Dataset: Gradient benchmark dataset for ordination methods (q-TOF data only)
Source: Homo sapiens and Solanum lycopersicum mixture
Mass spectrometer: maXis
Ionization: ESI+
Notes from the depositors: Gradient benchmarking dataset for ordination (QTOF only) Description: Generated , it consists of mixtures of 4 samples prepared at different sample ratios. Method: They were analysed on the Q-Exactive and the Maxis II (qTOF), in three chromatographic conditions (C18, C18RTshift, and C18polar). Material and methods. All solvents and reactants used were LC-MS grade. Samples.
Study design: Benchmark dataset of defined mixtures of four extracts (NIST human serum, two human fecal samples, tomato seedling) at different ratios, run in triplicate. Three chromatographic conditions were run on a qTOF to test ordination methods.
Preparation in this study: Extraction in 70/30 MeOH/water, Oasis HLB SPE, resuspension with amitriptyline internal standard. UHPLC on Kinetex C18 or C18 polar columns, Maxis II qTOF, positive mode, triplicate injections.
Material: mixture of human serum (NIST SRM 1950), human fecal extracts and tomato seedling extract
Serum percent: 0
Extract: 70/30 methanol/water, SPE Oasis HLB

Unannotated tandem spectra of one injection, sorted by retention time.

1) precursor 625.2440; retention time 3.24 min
293.081  4.6
307.096  8.3
325.107  21.5
326.109  4.8
351.086  13.3
477.989  6.2
540.006  16.1
558.017  4.9
622.029  100.0
623.031  32.9

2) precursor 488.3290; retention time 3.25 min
161.132  38.5
271.206  100.0
272.208  22.9
273.221  30.1
381.278  36.5
410.305  36.5
428.316  84.3
429.318  26.2
430.331  18.8
488.333  30.6

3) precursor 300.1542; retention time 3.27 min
115.054  13.7
131.044  9.6
141.069  60.9
142.069  7.3
169.064  100.0
170.066  18.2
173.056  9.2
187.071  11.2
197.062  33.3
215.072  29.4

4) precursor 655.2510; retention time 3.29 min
177.053  6.1
201.054  12.8
265.083  17.4
293.080  29.3
307.095  27.8
323.095  9.8
325.107  100.0
326.106  22.1
351.087  50.8
352.089  7.9

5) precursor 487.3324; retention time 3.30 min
161.132  22.8
255.212  19.8
271.204  57.5
272.208  18.4
273.221  41.5
381.279  30.3
410.305  38.3
412.320  20.4
428.314  100.0
429.324  19.9

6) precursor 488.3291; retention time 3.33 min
161.132  26.1
271.206  74.1
272.208  14.3
381.278  33.9
410.305  37.7
428.315  100.0
429.318  27.6
430.329  21.8
470.326  13.8
488.336  30.2

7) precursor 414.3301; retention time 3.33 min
147.115  4.3
157.102  5.6
159.116  4.9
253.196  20.9
271.204  16.3
272.209  3.9
396.326  21.3
397.326  7.0
412.320  5.6
414.336  100.0

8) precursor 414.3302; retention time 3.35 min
147.115  4.8
157.100  9.3
159.115  5.8
175.111  5.8
253.195  26.2
254.197  5.5
271.205  18.6
396.325  24.2
397.328  7.4
414.336  100.0

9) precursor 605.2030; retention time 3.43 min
289.154  2.3
315.051  19.7
316.052  3.2
406.089  4.7
478.124  2.1
479.117  7.3
480.129  100.0
481.132  31.0
482.136  6.6
605.209  8.3

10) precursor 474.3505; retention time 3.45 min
149.095  16.4
161.132  27.6
255.210  26.2
273.221  95.5
274.225  20.2
385.310  29.5
396.324  15.8
414.336  100.0
415.341  31.0
456.348  11.5

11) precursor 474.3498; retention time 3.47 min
149.095  15.0
161.131  27.9
163.111  11.3
255.210  28.8
273.221  100.0
274.224  18.9
385.309  23.2
396.326  14.2
414.336  85.8
415.339  23.2

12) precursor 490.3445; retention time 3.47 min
255.210  29.7
273.221  45.5
274.225  9.0
383.294  26.8
384.298  7.7
412.321  30.8
413.324  8.7
430.331  100.0
431.334  29.6
472.342  14.7

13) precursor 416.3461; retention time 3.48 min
147.116  2.8
161.132  15.6
162.135  2.1
255.210  12.1
256.213  2.8
273.221  17.9
274.224  3.2
398.341  15.3
399.344  4.5
416.351  100.0

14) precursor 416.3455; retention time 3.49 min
147.116  4.0
161.132  23.6
162.135  2.8
255.210  16.1
256.214  3.1
273.221  20.4
274.224  3.9
398.341  19.9
399.344  5.9
416.351  100.0

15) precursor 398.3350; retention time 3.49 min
98.094  100.0

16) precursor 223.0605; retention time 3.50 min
135.973  16.2
151.025  14.3
169.033  19.0
171.007  16.8
191.001  92.3
192.001  34.0
207.031  71.8
208.030  14.8
209.009  100.0
211.013  20.3

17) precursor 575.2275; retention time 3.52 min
165.018  6.3
166.086  8.7
267.167  6.1
329.091  8.1
330.095  87.5
331.100  15.0
450.157  100.0
451.152  21.2
455.185  6.1
575.233  12.1

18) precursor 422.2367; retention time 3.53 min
108.078  9.1
130.064  100.0
131.067  10.7
150.089  3.3
168.102  35.7
169.106  4.3
180.101  34.7
181.104  3.1
293.188  4.2
295.145  6.2

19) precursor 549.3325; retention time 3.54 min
245.166  12.0
257.165  24.5
285.163  14.6
299.173  27.9
300.183  96.9
301.185  29.1
422.239  10.7
424.260  100.0
425.262  36.6
547.356  18.9

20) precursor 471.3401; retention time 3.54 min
145.102  16.9
159.115  18.5
161.133  36.7
173.133  17.0
187.148  17.0
205.155  18.1
255.207  21.4
273.220  100.0
385.309  21.6
414.336  85.0

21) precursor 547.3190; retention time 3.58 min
255.149  38.3
256.153  6.8
271.143  2.2
362.222  2.8
422.243  100.0
423.247  26.7
424.251  4.0
547.327  15.2

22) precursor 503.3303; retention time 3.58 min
241.168  5.2
255.186  100.0
256.192  40.9
257.200  6.7
273.222  7.2
378.252  5.2
379.259  10.8
380.264  4.7
381.273  2.6
444.309  3.9

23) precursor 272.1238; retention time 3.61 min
110.011  5.2
115.052  34.1
135.043  48.9
143.048  30.4
171.044  31.3
173.058  9.3
183.116  5.7
201.053  100.0
202.058  16.2
254.250  5.8

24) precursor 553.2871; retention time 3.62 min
137.101  69.7
149.094  77.6
156.078  69.1
185.044  84.9
190.089  69.7
259.071  80.3
339.228  97.4
391.244  100.0
551.287  75.0
551.324  90.1

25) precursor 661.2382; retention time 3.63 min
414.230  6.4
559.215  22.5
560.228  12.5
561.220  7.2
587.214  11.0
588.212  6.1
619.241  100.0
620.243  66.6
621.237  31.1
622.245  8.8

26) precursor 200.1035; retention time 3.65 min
80.047  10.4
81.018  6.7
106.064  22.3
107.074  11.5
108.041  20.3
109.051  100.0
110.053  6.7
181.086  7.7
184.083  7.1
185.086  9.3

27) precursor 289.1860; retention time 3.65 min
199.088  42.3
213.103  56.9
214.108  18.2
228.126  66.7
229.130  44.9
243.148  95.5
257.164  41.1
258.172  100.0
259.145  39.3
259.177  24.2

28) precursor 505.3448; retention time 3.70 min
241.172  6.1
255.185  100.0
256.192  78.5
257.195  18.8
380.269  9.8
381.277  11.9
382.284  5.2
503.336  5.8
503.359  7.0
505.352  10.2

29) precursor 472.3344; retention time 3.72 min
149.094  12.5
161.133  33.5
271.206  100.0
272.210  21.4
383.295  21.4
384.296  8.6
394.307  7.5
395.312  7.4
412.320  58.8
413.323  23.1

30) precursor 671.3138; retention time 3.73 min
114.058  22.0
171.120  24.6
215.062  29.0
235.092  23.3
365.099  26.4
367.246  20.3
405.126  24.1
509.232  22.8
509.269  100.0
602.019  25.6
